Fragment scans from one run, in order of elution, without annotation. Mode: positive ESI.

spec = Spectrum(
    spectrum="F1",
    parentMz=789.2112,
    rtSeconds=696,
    peak_list=[(117.096,48),(157.127,44),(175.138,40),(388.249,36),(409.270,40),(417.268,39),(438.286,37),(446.291,39),(447.293,46),(475.306,36),(496.331,43),(504.331,40),(533.352,37),(562.371,36),(725.835,41),(740.178,52),(740.507,52),(789.211,1000)]
)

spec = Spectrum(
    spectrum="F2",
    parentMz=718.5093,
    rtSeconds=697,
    peak_list=[(117.095,909),(157.126,375),(175.136,658),(233.179,352),(380.248,592),(389.252,674),(409.270,875),(438.291,815),(447.295,1000),(467.312,997),(496.332,849),(505.336,733),(525.353,544),(554.377,482),(563.378,720),(621.419,683),(679.464,795),(714.980,386)]
)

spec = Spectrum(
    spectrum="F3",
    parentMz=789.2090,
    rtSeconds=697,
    peak_list=[(99.085,36),(117.095,49),(409.269,46),(417.269,32),(438.288,41),(446.288,37),(447.293,35),(467.311,37),(475.307,48),(504.331,43),(562.371,47),(563.377,37),(621.418,32),(679.461,33),(725.502,39),(740.169,32),(740.509,42),(789.210,1000)]
)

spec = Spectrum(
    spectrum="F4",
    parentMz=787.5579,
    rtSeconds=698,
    peak_list=[(99.085,608),(117.097,883),(157.126,877),(175.137,730),(233.178,789),(409.270,612),(417.267,587),(438.296,566),(446.288,1000),(447.292,701),(467.311,885),(475.311,700),(505.334,675),(533.356,703),(562.376,867),(737.502,619),(740.176,723),(740.511,711)]
)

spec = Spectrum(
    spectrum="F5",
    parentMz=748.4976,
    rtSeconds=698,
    peak_list=[(117.095,19),(226.956,18),(496.332,19),(563.375,16),(725.501,921),(725.836,1000),(726.172,684),(726.419,17),(726.505,349),(726.837,147),(727.177,70),(744.847,191),(745.183,305),(745.517,259),(745.852,122),(746.178,45),(746.513,19),(746.841,17)]
)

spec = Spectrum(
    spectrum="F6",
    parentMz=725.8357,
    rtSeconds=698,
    peak_list=[(117.095,37),(380.249,46),(389.254,50),(409.270,65),(438.291,77),(438.792,38),(447.294,58),(467.312,76),(467.812,35),(496.333,63),(496.835,35),(505.336,53),(525.353,59),(554.374,37),(563.378,46),(621.420,53),(679.462,63),(725.835,1000)]
)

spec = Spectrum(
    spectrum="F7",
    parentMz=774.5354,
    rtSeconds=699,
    peak_list=[(117.094,45),(380.249,34),(395.254,34),(409.267,34),(424.276,60),(438.289,48),(453.295,40),(467.311,35),(511.339,36),(525.352,43),(679.466,43),(725.502,108),(725.835,140),(726.172,74),(726.505,37),(737.502,43),(767.516,35),(774.535,1000)]
)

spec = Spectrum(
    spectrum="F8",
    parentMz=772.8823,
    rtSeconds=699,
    peak_list=[(99.086,293),(117.095,422),(157.127,319),(175.136,309),(226.954,301),(395.253,327),(409.270,416),(424.277,345),(438.288,354),(447.296,370),(482.317,489),(496.335,342),(505.337,312),(540.362,301),(725.499,899),(725.836,1000),(726.169,738),(767.517,414)]
)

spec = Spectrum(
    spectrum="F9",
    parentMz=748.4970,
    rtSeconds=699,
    peak_list=[(233.179,17),(725.501,964),(725.667,14),(725.714,18),(725.836,1000),(725.960,16),(726.170,645),(726.504,315),(726.840,133),(727.176,29),(727.509,29),(744.846,296),(745.103,23),(745.181,489),(745.517,366),(745.850,158),(746.180,68),(746.522,19)]
)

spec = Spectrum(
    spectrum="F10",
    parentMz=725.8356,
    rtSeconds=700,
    peak_list=[(117.095,41),(380.249,49),(389.253,45),(409.270,65),(438.290,74),(438.792,43),(447.295,62),(467.311,75),(467.813,40),(496.332,74),(496.834,35),(505.336,49),(525.352,52),(554.374,38),(563.378,47),(621.420,52),(679.461,55),(725.836,1000)]
)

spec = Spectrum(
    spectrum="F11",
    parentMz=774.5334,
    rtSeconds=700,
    peak_list=[(117.094,51),(175.136,39),(380.247,35),(424.274,33),(438.290,47),(453.297,52),(467.312,49),(482.315,43),(496.332,44),(505.336,36),(511.336,49),(540.361,33),(569.381,39),(725.501,86),(725.836,104),(726.170,91),(737.502,43),(774.534,1000)]
)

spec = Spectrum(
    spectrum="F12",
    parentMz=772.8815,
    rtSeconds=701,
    peak_list=[(117.096,463),(175.136,383),(409.271,538),(424.273,432),(438.293,451),(447.295,391),(453.295,394),(467.313,401),(477.307,378),(482.321,420),(505.337,413),(540.360,407),(679.466,375),(725.502,746),(725.836,1000),(726.173,531),(726.507,487),(767.515,416)]
)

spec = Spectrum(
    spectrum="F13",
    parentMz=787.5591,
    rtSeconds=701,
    peak_list=[(99.086,591),(117.095,846),(157.124,691),(175.136,690),(389.252,548),(409.270,556),(438.294,777),(446.289,786),(467.313,591),(475.307,1000),(504.330,558),(505.339,724),(533.351,889),(562.372,666),(679.464,587),(737.501,664),(740.511,659),(753.502,553)]
)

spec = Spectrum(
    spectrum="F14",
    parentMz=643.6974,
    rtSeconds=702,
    peak_list=[(117.096,362),(402.258,315),(432.274,338),(438.295,370),(439.281,309),(467.312,391),(489.314,324),(496.337,321),(497.333,309),(518.346,413),(519.341,564),(526.346,377),(540.365,406),(554.374,368),(583.391,315),(640.414,822),(640.916,1000),(641.424,577)]
)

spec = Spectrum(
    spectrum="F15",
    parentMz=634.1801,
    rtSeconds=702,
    peak_list=[(90.980,38),(117.095,34),(157.126,32),(158.968,82),(175.134,32),(226.955,177),(380.243,31),(409.271,45),(409.771,33),(438.295,50),(467.312,43),(467.820,39),(496.329,57),(496.834,32),(533.349,34),(569.381,32),(631.402,89),(634.180,1000)]
)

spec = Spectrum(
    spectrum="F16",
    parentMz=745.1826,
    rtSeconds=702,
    peak_list=[(117.096,70),(380.249,67),(409.269,96),(438.293,99),(438.795,70),(447.294,70),(467.311,123),(496.333,88),(525.353,72),(679.464,77),(725.501,999),(725.835,975),(726.169,739),(726.504,323),(726.839,88),(737.504,80),(741.512,163),(745.183,1000)]
)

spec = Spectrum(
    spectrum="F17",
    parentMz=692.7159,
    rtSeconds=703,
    peak_list=[(117.095,50),(133.089,50),(226.955,72),(417.267,60),(438.285,56),(439.283,52),(475.313,58),(490.316,52),(497.327,75),(533.349,64),(563.370,52),(655.940,58),(678.202,68),(689.216,98),(689.455,186),(689.712,87),(689.956,69),(692.719,1000)]
)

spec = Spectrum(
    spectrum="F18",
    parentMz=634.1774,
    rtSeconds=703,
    peak_list=[(158.968,62),(226.954,195),(388.243,33),(431.283,36),(438.286,56),(447.298,32),(460.299,32),(467.306,56),(468.306,32),(482.321,35),(496.331,71),(496.842,33),(525.351,56),(547.371,36),(554.379,33),(631.404,75),(632.409,41),(634.178,1000)]
)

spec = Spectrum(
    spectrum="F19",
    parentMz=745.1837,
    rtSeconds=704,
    peak_list=[(117.095,55),(380.249,56),(409.271,88),(438.292,97),(447.296,82),(467.313,93),(467.815,50),(496.335,89),(525.353,52),(679.464,51),(725.501,606),(725.837,668),(726.170,404),(726.506,194),(726.842,66),(737.504,93),(741.514,84),(745.183,1000)]
)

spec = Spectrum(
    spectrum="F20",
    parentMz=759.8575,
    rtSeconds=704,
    peak_list=[(117.095,35),(175.136,41),(402.262,46),(409.272,37),(431.284,47),(433.279,32),(438.290,52),(447.295,46),(460.303,50),(467.310,39),(489.329,33),(491.320,36),(518.343,41),(679.466,32),(723.485,39),(740.178,35),(740.513,54),(759.859,1000)]
)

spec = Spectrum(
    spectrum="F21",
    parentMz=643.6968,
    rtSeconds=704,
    peak_list=[(117.095,542),(367.226,402),(425.264,396),(438.287,424),(438.791,505),(447.299,624),(460.297,435),(467.312,354),(483.307,426),(496.328,441),(496.838,456),(525.352,450),(541.350,355),(554.370,548),(583.391,544),(640.414,1000),(640.913,918),(641.428,631)]
)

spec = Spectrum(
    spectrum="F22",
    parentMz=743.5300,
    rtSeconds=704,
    peak_list=[(117.095,84),(409.268,77),(438.295,82),(447.292,83),(467.314,144),(496.335,90),(505.336,73),(679.460,78),(725.502,472),(725.835,422),(726.171,370),(726.499,75),(737.504,86),(740.177,765),(740.511,1000),(740.847,689),(741.178,356),(741.514,157)]
)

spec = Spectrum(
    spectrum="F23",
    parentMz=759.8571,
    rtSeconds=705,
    peak_list=[(117.096,47),(175.135,35),(402.263,40),(409.270,57),(431.282,62),(433.276,37),(438.292,49),(447.295,38),(460.305,50),(467.310,57),(489.323,64),(496.333,51),(518.348,34),(547.368,41),(679.461,34),(723.493,35),(737.504,42),(759.859,1000)]
)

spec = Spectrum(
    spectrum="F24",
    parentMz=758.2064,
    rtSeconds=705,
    peak_list=[(117.096,1000),(157.125,591),(175.137,585),(402.265,619),(409.269,657),(431.283,798),(438.290,980),(447.293,685),(460.305,919),(467.311,979),(489.324,915),(496.331,625),(496.832,645),(505.338,882),(547.366,673),(665.448,667),(679.462,581),(737.510,687)]
)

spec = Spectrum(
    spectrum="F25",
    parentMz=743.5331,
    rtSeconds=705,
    peak_list=[(380.249,130),(389.252,132),(409.270,148),(438.290,141),(447.295,136),(467.312,185),(496.334,135),(525.354,140),(563.377,133),(725.500,479),(725.835,553),(726.171,332),(737.507,170),(740.176,653),(740.512,1000),(740.846,647),(741.181,306),(741.510,144)]
)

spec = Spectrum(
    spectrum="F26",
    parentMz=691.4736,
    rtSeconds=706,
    peak_list=[(117.095,724),(133.090,502),(144.081,352),(226.955,591),(233.179,378),(410.264,422),(446.294,547),(505.316,361),(511.339,432),(555.370,394),(670.956,473),(679.454,519),(688.470,715),(688.964,479),(689.209,677),(689.453,1000),(689.714,460),(691.469,815)]
)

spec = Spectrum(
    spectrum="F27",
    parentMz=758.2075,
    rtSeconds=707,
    peak_list=[(117.095,892),(175.136,887),(380.251,672),(389.253,612),(431.284,714),(433.278,647),(438.294,654),(447.296,642),(460.303,1000),(467.310,724),(489.323,798),(496.333,890),(505.337,660),(518.347,784),(621.421,599),(679.459,613),(723.494,655),(737.501,697)]
)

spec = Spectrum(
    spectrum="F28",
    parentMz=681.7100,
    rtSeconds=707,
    peak_list=[(117.095,53),(186.126,45),(388.246,42),(417.266,55),(439.285,45),(446.284,45),(497.323,59),(504.330,43),(511.337,46),(519.834,44),(526.342,41),(533.349,50),(555.367,51),(678.206,87),(678.415,61),(678.464,85),(679.463,64),(681.711,1000)]
)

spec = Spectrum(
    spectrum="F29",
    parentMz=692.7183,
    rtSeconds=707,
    peak_list=[(117.096,53),(175.136,47),(226.954,82),(453.296,50),(475.306,43),(512.336,42),(519.332,45),(533.353,44),(540.358,43),(554.375,56),(555.363,45),(569.381,75),(577.373,50),(599.888,42),(606.400,45),(613.409,47),(689.458,56),(692.715,1000)]
)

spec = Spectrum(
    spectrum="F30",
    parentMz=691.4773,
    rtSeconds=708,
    peak_list=[(87.048,363),(226.954,429),(395.253,355),(407.225,324),(438.290,441),(453.294,317),(454.296,456),(455.294,336),(467.307,344),(504.331,630),(505.829,363),(519.335,326),(563.362,424),(577.378,361),(670.954,492),(688.961,393),(689.452,1000),(691.471,693)]
)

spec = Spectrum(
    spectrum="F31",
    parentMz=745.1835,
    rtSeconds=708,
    peak_list=[(117.095,57),(380.248,54),(389.252,54),(409.270,79),(438.290,97),(438.792,46),(447.295,64),(467.312,104),(496.333,79),(505.336,63),(525.354,72),(621.420,55),(679.462,59),(725.500,100),(725.835,116),(726.170,64),(737.505,66),(745.183,1000)]
)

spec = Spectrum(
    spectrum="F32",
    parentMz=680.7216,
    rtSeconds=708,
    peak_list=[(117.094,579),(395.252,305),(396.246,314),(417.270,323),(432.275,341),(468.304,330),(496.331,306),(497.324,362),(526.351,367),(554.373,373),(584.388,360),(606.392,312),(677.408,790),(677.956,649),(678.207,341),(678.421,563),(678.953,388),(680.718,1000)]
)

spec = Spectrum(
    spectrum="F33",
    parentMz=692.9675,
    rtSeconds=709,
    peak_list=[(87.050,63),(117.095,58),(133.090,53),(216.927,49),(226.954,61),(409.266,52),(424.278,51),(431.278,47),(437.231,47),(438.291,59),(447.292,52),(467.315,55),(475.311,65),(482.319,59),(525.350,46),(554.367,52),(690.452,51),(692.967,1000)]
)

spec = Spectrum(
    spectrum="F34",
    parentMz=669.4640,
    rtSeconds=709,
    peak_list=[(158.968,232),(175.135,187),(226.952,477),(467.314,197),(468.302,160),(475.310,176),(496.328,141),(533.349,251),(540.856,151),(605.422,164),(656.198,203),(666.708,234),(666.947,515),(667.109,205),(667.197,1000),(667.447,809),(667.702,352),(667.952,252)]
)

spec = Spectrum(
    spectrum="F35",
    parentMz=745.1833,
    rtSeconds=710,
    peak_list=[(117.095,47),(380.249,54),(389.252,52),(409.271,73),(438.290,91),(447.295,50),(467.311,73),(496.332,79),(505.335,50),(525.352,65),(554.374,47),(563.378,53),(621.422,52),(679.463,67),(725.503,46),(725.836,60),(737.504,69),(745.182,1000)]
)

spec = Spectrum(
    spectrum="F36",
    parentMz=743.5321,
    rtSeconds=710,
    peak_list=[(117.095,553),(175.136,474),(380.249,474),(389.252,554),(409.269,775),(438.293,894),(447.296,828),(467.313,1000),(467.812,457),(496.333,730),(505.336,606),(525.355,613),(563.380,539),(621.420,640),(679.461,780),(725.499,467),(737.503,751),(740.509,710)]
)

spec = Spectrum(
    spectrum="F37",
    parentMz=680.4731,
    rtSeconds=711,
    peak_list=[(117.096,489),(157.125,307),(175.138,339),(380.250,315),(388.248,277),(409.268,318),(417.266,559),(432.270,356),(453.294,275),(490.311,327),(525.356,318),(583.398,465),(584.392,308),(677.408,1000),(677.954,339),(678.198,434),(678.425,404),(680.477,737)]
)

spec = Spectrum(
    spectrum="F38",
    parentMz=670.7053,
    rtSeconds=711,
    peak_list=[(117.096,40),(175.137,35),(359.223,37),(402.261,37),(410.262,36),(417.769,35),(424.273,49),(453.295,35),(475.306,41),(504.328,43),(533.356,43),(569.376,36),(591.387,47),(651.428,35),(667.200,47),(667.445,92),(667.704,42),(670.703,1000)]
)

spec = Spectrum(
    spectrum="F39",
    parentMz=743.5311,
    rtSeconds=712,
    peak_list=[(117.095,568),(175.136,554),(380.248,644),(389.252,629),(409.269,845),(438.289,949),(447.294,797),(467.311,1000),(496.332,902),(496.834,483),(505.338,714),(525.354,701),(554.375,519),(563.379,636),(621.422,670),(679.460,733),(737.505,951),(740.504,643)]
)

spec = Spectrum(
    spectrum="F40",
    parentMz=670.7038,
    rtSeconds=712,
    peak_list=[(388.248,35),(405.245,31),(424.271,30),(453.294,31),(475.310,35),(482.323,34),(489.319,43),(504.328,30),(511.341,31),(518.340,33),(555.365,33),(562.369,43),(569.378,45),(576.384,30),(620.414,30),(667.199,33),(667.449,77),(670.703,1000)]
)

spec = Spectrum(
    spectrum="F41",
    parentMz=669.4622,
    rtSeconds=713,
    peak_list=[(117.097,401),(133.090,375),(158.967,476),(175.137,422),(226.955,694),(388.249,406),(446.285,411),(453.301,542),(461.300,447),(482.318,550),(504.328,496),(519.334,380),(613.413,408),(666.951,455),(667.104,470),(667.196,676),(667.445,1000),(667.702,612)]
)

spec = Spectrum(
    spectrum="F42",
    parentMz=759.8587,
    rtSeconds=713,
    peak_list=[(117.095,47),(389.251,31),(409.268,42),(431.281,44),(433.279,31),(438.290,43),(447.296,31),(460.304,50),(467.311,42),(489.324,45),(496.335,39),(505.338,35),(518.346,37),(525.353,31),(547.366,34),(576.388,31),(737.505,41),(759.859,1000)]
)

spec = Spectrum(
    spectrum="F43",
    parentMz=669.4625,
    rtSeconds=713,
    peak_list=[(117.096,358),(158.968,328),(226.953,715),(361.224,302),(417.254,328),(431.283,443),(432.277,438),(438.292,309),(447.290,300),(467.810,297),(490.314,332),(511.334,308),(541.349,305),(548.356,482),(577.377,551),(666.946,695),(667.196,885),(667.440,1000)]
)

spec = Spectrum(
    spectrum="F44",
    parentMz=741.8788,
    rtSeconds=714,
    peak_list=[(117.095,494),(380.248,551),(389.254,589),(409.269,854),(438.291,1000),(438.793,396),(447.294,710),(467.312,911),(467.814,472),(496.332,853),(505.335,502),(525.353,641),(554.375,585),(563.379,537),(583.395,382),(621.419,573),(679.463,607),(737.503,769)]
)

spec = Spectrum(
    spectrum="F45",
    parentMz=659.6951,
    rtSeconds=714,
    peak_list=[(117.094,65),(375.239,40),(395.254,40),(424.263,39),(439.285,42),(446.291,40),(467.308,50),(475.311,42),(504.324,41),(505.339,36),(533.351,44),(554.377,39),(569.376,38),(591.394,39),(656.196,175),(656.445,107),(656.691,105),(659.695,1000)]
)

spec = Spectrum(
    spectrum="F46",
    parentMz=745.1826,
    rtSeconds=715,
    peak_list=[(117.095,47),(380.249,41),(389.253,47),(409.269,65),(438.291,74),(447.295,53),(467.311,73),(467.813,40),(496.333,65),(505.336,46),(525.354,57),(525.856,38),(554.374,43),(563.379,42),(621.420,48),(679.462,53),(737.504,62),(745.183,1000)]
)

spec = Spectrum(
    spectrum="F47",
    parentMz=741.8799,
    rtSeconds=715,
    peak_list=[(175.137,449),(380.248,608),(389.252,637),(409.270,860),(438.290,942),(438.793,417),(447.294,693),(467.313,1000),(467.812,524),(496.332,849),(496.836,448),(505.337,631),(525.354,792),(554.374,584),(563.377,520),(621.420,547),(679.463,651),(737.505,785)]
)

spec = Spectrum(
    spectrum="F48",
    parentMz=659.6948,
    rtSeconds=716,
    peak_list=[(117.094,44),(233.179,31),(395.253,34),(439.785,31),(446.282,34),(460.308,52),(475.313,39),(504.328,32),(511.342,55),(519.337,30),(526.340,31),(533.350,44),(583.393,40),(584.382,34),(627.421,31),(656.201,68),(656.443,52),(659.695,1000)]
)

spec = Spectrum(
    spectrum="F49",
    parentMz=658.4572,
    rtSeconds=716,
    peak_list=[(117.093,187),(226.954,171),(388.245,287),(409.272,224),(424.274,204),(446.288,233),(460.304,234),(467.315,201),(489.322,184),(496.328,169),(511.332,227),(526.359,187),(591.395,236),(599.393,170),(620.912,175),(655.945,311),(656.193,1000),(656.446,409)]
)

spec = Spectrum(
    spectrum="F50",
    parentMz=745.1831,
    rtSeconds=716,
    peak_list=[(117.095,37),(380.249,47),(389.253,43),(409.270,64),(438.291,83),(438.792,41),(447.294,57),(467.311,84),(467.813,36),(496.334,76),(505.336,43),(525.354,56),(554.375,45),(563.377,40),(621.419,44),(679.462,54),(737.505,66),(745.183,1000)]
)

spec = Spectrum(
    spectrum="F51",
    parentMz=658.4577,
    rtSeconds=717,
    peak_list=[(117.096,368),(226.955,676),(409.266,358),(431.282,390),(467.309,446),(468.805,344),(489.320,528),(496.335,476),(505.331,448),(533.350,474),(548.360,420),(555.365,398),(591.393,474),(613.409,344),(655.940,1000),(656.187,664),(656.441,634),(656.691,356)]
)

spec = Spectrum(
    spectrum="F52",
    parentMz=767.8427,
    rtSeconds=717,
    peak_list=[(117.095,22),(175.138,22),(226.954,59),(362.928,21),(744.768,29),(744.848,1000),(745.184,986),(745.517,724),(745.854,362),(746.189,146),(746.521,67),(764.194,241),(764.529,320),(764.865,255),(765.193,144),(765.526,70),(765.857,25),(766.199,25)]
)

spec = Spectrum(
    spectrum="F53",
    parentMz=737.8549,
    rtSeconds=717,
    peak_list=[(117.095,680),(157.126,431),(175.137,564),(186.127,334),(380.250,555),(389.253,638),(409.270,834),(438.289,845),(447.294,865),(467.311,1000),(496.332,674),(505.336,703),(525.354,617),(525.856,335),(554.372,416),(563.379,611),(621.420,540),(679.462,696)]
)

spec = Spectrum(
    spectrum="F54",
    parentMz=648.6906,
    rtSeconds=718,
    peak_list=[(395.261,40),(438.293,60),(467.312,76),(490.315,39),(505.336,50),(525.354,62),(525.848,46),(554.375,38),(562.370,38),(634.180,40),(637.417,43),(645.185,126),(645.444,124),(645.691,67),(645.942,38),(646.425,43),(646.933,61),(648.689,1000)]
)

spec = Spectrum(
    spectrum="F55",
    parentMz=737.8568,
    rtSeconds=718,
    peak_list=[(117.096,825),(157.126,474),(175.137,639),(186.126,422),(233.177,504),(380.250,687),(389.254,523),(409.271,779),(438.292,852),(447.296,901),(467.314,1000),(496.332,902),(505.338,756),(525.355,757),(554.375,543),(563.379,715),(621.421,820),(679.461,842)]
)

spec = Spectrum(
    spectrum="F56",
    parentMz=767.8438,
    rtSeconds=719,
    peak_list=[(226.955,57),(728.981,21),(729.238,26),(729.486,19),(744.849,1000),(745.184,961),(745.393,20),(745.517,710),(745.852,346),(746.186,138),(746.524,67),(763.845,21),(764.193,324),(764.532,389),(764.867,281),(765.195,172),(765.533,74),(765.859,30)]
)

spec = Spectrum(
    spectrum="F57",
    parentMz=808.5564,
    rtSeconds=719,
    peak_list=[(99.086,32),(117.095,51),(175.137,36),(186.129,36),(417.266,40),(438.292,31),(447.294,32),(467.307,39),(475.313,41),(504.329,47),(525.353,41),(533.348,46),(562.373,43),(744.851,41),(745.185,35),(759.521,41),(759.858,48),(808.558,1000)]
)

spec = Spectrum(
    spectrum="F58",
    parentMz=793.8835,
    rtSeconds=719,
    peak_list=[(99.086,37),(117.095,52),(157.125,41),(175.136,42),(226.953,39),(395.253,37),(438.293,46),(453.294,43),(467.311,34),(496.332,46),(511.339,53),(540.863,39),(679.466,45),(744.852,156),(745.183,178),(745.518,112),(745.852,72),(793.882,1000)]
)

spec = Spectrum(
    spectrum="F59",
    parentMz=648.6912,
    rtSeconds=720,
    peak_list=[(117.096,43),(380.246,60),(395.259,40),(409.272,41),(438.294,42),(439.283,35),(447.295,40),(453.298,48),(461.289,48),(525.360,43),(525.858,41),(533.349,35),(645.176,60),(645.432,57),(645.683,47),(646.427,38),(646.936,38),(648.691,1000)]
)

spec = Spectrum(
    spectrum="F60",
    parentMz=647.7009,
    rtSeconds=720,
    peak_list=[(117.095,281),(388.247,242),(389.255,278),(438.293,464),(447.289,305),(453.291,289),(467.310,549),(489.323,299),(496.331,343),(525.354,328),(533.350,333),(554.370,291),(583.407,270),(621.430,412),(644.934,488),(645.186,1000),(645.429,415),(645.686,262)]
)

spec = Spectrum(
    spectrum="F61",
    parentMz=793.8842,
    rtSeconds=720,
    peak_list=[(175.138,35),(395.253,37),(424.274,35),(438.290,50),(447.293,38),(453.297,40),(467.313,46),(496.334,46),(511.339,35),(511.840,37),(525.357,37),(540.360,41),(569.380,37),(744.848,129),(745.186,174),(745.516,108),(745.857,63),(793.884,1000)]
)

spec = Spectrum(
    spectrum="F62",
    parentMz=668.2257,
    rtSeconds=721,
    peak_list=[(117.096,517),(175.138,406),(226.955,1000),(349.186,406),(389.250,442),(409.272,712),(438.289,845),(447.291,724),(460.307,471),(467.308,580),(496.330,588),(525.354,606),(534.342,545),(554.369,599),(621.416,455),(648.438,461),(648.691,845),(648.946,583)]
)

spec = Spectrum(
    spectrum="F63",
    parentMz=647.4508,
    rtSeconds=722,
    peak_list=[(133.090,340),(380.247,338),(389.255,454),(409.273,558),(438.291,359),(467.308,664),(482.323,370),(496.334,604),(496.839,537),(525.359,364),(548.359,349),(554.364,476),(583.401,364),(612.417,381),(641.438,389),(644.936,484),(645.189,1000),(645.448,476)]
)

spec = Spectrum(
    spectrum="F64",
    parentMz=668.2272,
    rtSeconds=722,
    peak_list=[(158.969,679),(226.953,862),(380.249,547),(389.248,775),(409.271,500),(438.287,852),(447.290,606),(467.305,639),(496.335,807),(496.838,510),(505.327,664),(525.347,558),(554.378,625),(621.410,894),(648.440,1000),(648.693,986),(648.942,864),(649.196,579)]
)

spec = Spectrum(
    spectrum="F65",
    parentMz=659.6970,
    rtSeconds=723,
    peak_list=[(216.928,33),(380.249,39),(389.253,36),(409.268,34),(431.281,59),(438.290,40),(447.300,39),(461.294,31),(467.312,67),(467.812,32),(483.309,35),(496.335,50),(497.326,32),(525.356,40),(554.377,43),(554.878,32),(583.395,34),(659.697,1000)]
)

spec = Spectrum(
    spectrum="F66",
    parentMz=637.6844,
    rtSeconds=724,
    peak_list=[(90.981,101),(117.095,49),(158.968,108),(216.927,58),(226.955,231),(352.224,44),(438.288,50),(447.297,44),(453.299,56),(525.356,53),(545.375,55),(554.376,45),(621.429,46),(634.179,165),(634.429,261),(634.681,77),(635.406,62),(637.687,1000)]
)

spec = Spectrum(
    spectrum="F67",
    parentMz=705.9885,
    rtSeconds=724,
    peak_list=[(117.097,498),(226.954,769),(389.247,367),(438.292,519),(447.293,390),(467.309,502),(496.835,405),(504.329,369),(525.356,405),(526.351,402),(583.398,400),(621.415,378),(642.435,423),(670.456,387),(703.481,427),(703.723,1000),(703.981,527),(704.469,590)]
)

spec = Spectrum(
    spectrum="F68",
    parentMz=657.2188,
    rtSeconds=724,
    peak_list=[(117.096,686),(389.255,568),(402.258,684),(409.272,1000),(438.288,588),(447.294,526),(460.305,515),(467.311,784),(489.322,521),(496.334,870),(512.327,694),(525.358,592),(555.375,622),(570.370,513),(577.376,549),(583.400,746),(583.898,545),(653.412,545)]
)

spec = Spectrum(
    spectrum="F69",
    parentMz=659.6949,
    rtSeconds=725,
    peak_list=[(99.086,35),(117.095,44),(367.221,42),(389.248,36),(402.260,48),(409.271,60),(438.291,57),(447.293,64),(454.285,39),(467.315,46),(467.812,42),(489.326,38),(496.334,54),(525.351,54),(541.350,38),(554.375,42),(583.390,36),(659.695,1000)]
)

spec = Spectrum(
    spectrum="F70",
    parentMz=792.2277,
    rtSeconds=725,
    peak_list=[(99.085,616),(117.095,787),(175.135,531),(186.127,569),(380.249,544),(424.275,677),(438.293,588),(467.311,761),(482.318,620),(511.334,630),(525.356,624),(540.861,584),(569.381,733),(737.502,549),(744.850,1000),(745.180,976),(745.515,794),(767.516,615)]
)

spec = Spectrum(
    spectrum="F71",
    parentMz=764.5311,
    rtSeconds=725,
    peak_list=[(380.248,65),(389.251,73),(409.272,94),(438.290,94),(447.299,66),(467.314,95),(496.333,98),(505.337,60),(554.376,86),(679.461,74),(737.506,94),(744.848,429),(745.183,556),(745.517,362),(745.854,150),(746.190,64),(760.865,66),(764.531,1000)]
)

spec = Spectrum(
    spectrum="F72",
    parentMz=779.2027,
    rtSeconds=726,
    peak_list=[(409.271,44),(431.284,50),(438.290,70),(447.295,42),(460.302,54),(467.312,53),(467.812,44),(489.324,57),(496.331,43),(496.840,47),(518.346,41),(525.357,48),(547.365,48),(576.388,50),(583.393,42),(679.459,52),(737.499,45),(779.205,1000)]
)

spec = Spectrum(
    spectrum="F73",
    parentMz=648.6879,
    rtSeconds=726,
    peak_list=[(117.095,57),(380.253,48),(389.254,33),(409.269,46),(438.289,55),(447.293,35),(461.294,37),(467.309,44),(496.331,59),(496.829,29),(525.353,54),(525.854,35),(548.356,35),(554.372,67),(577.376,40),(583.393,33),(621.416,34),(648.688,1000)]
)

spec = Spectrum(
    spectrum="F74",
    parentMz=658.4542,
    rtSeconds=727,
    peak_list=[(117.094,590),(175.137,558),(380.251,534),(402.259,559),(409.273,469),(431.281,549),(438.288,1000),(447.293,632),(460.296,458),(467.310,591),(496.333,660),(496.834,479),(525.349,837),(554.371,464),(583.396,530),(599.390,458),(612.915,489),(621.423,466)]
)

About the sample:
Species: Mus musculus
MS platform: impact
Sample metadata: treatment: uninfected control; health: healthy; material: feces; latitude and longitude as deposited: 32.84 N, 117.26 W; method: LC-MS C18 positive ESI, maXis Impact; infection phase: post; time: day 35 post-infection; extract: 50% methanol
Keywords: Chagas, fecal, Trypanosoma cruzi
MassIVE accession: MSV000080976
